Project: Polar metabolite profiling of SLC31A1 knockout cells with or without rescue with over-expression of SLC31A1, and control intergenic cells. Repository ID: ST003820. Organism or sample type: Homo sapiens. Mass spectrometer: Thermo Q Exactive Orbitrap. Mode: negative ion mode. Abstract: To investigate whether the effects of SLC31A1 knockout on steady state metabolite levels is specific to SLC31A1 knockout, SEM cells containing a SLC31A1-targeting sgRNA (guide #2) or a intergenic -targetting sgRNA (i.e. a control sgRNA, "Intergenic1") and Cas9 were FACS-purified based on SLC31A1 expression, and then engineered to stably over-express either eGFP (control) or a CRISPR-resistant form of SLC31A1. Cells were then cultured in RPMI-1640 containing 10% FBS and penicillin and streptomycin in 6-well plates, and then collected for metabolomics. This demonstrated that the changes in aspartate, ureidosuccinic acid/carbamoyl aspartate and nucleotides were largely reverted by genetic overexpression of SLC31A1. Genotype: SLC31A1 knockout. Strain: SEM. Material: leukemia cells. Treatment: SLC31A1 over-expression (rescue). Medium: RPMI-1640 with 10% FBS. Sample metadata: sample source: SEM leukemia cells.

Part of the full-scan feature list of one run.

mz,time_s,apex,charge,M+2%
167.994,423,1.4e6,-,-
176.007,423,9.9e5,-,-
269.039,423,9.7e5,-,-
217.035,423,6.2e5,-,-
228.013,423,5.1e5,-,-
189.040,423,5.0e5,-,-
394.923,423,4.8e5,-,-
230.048,423,4.6e5,-,-
355.976,423,4.0e5,-,-
235.046,423,3.6e5,-,-
594.963,424,2.1e6,-,-
381.970,424,7.2e5,-,-
527.008,424,1.1e6,1,-
247.027,424,7.3e5,-,-
172.025,424,5.0e5,-,-
139.015,424,4.7e5,-,-
534.994,424,4.6e5,-,-
173.026,424,4.5e5,-,-
171.066,424,3.9e5,-,-
187.025,424,3.6e5,-,-
243.023,424,3.4e5,-,-
277.037,426,1.7e6,-,-
149.046,426,5.9e5,-,-
251.997,426,5.7e5,-,-
113.036,426,4.2e5,-,-
315.131,426,3.9e5,-,-
102.056,426,3.8e5,-,-
132.030,426,3.7e5,-,-
276.041,427,3.4e5,-,-
138.020,428,3.6e6,-,-
556.982,428,3.5e6,1,9
138.986,428,3.2e6,-,-
229.986,428,3.0e6,-,-
554.984,428,2.1e6,1,-
160.014,428,1.9e6,-,-
72.993,428,1.7e6,-,-
75.010,428,1.0e6,-,-
159.018,428,7.1e5,-,-
333.028,428,6.2e5,-,-
391.994,428,5.5e5,-,-
157.025,428,5.4e5,-,-
525.010,428,5.3e5,-,-
178.983,428,5.0e5,-,-
553.987,428,3.6e5,-,-
277.996,428,3.5e5,-,-
231.982,428,3.3e5,-,-
660.957,429,7.2e5,1,-
71.014,429,3.7e6,-,-
126.905,429,3.6e6,-,-
363.038,429,2.8e6,1,-
215.067,429,2.2e6,1,-
321.019,429,7.3e5,1,-
362.042,429,6.7e5,-,-
122.025,429,6.6e5,-,-
345.008,429,5.2e5,-,-
387.938,430,6.0e5,-,-
442.960,430,4.8e5,1,-
323.976,430,3.4e5,-,-
174.041,431,1.9e6,-,-
215.838,431,1.7e6,-,-
316.739,431,8.6e5,-,-
365.007,431,6.9e5,-,-
304.048,431,6.9e5,-,-
427.000,431,6.0e5,1,-
362.054,431,5.9e5,-,-
342.960,431,5.3e5,-,-
94.030,431,4.0e5,-,-
106.041,431,3.3e5,-,-
387.821,432,3.4e6,1,40
259.027,432,9.6e5,1,-
306.036,432,3.6e5,-,-
318.738,432,3.5e5,-,-
217.836,432,7.8e5,-,-
270.006,432,3.9e5,-,-
139.023,432,3.6e5,-,-
330.027,432,3.2e5,-,-
305.032,434,3.2e6,-,-
192.051,434,1.3e6,-,-
304.036,434,9.1e5,-,-
522.878,434,3.8e5,-,-
360.972,435,9.2e5,-,-
361.023,435,6.1e5,-,-
80.965,435,1.6e6,-,-
151.026,435,1.1e6,-,-
327.959,435,4.2e5,-,-
137.105,435,3.4e5,-,-
333.058,437,6.3e5,1,-
341.044,437,4.3e5,-,-
80.012,437,4.2e5,-,-
86.025,437,3.3e5,-,-
191.020,439,2.2e6,-,-
129.019,439,1.5e6,-,-
167.994,439,6.8e5,-,-
204.051,440,2.4e6,1,-
245.039,440,1.7e6,-,-
173.057,440,9.8e5,-,-
294.994,440,8.1e5,-,-
372.971,440,4.8e5,-,-
185.057,440,4.3e5,-,-
190.072,440,3.2e5,-,-
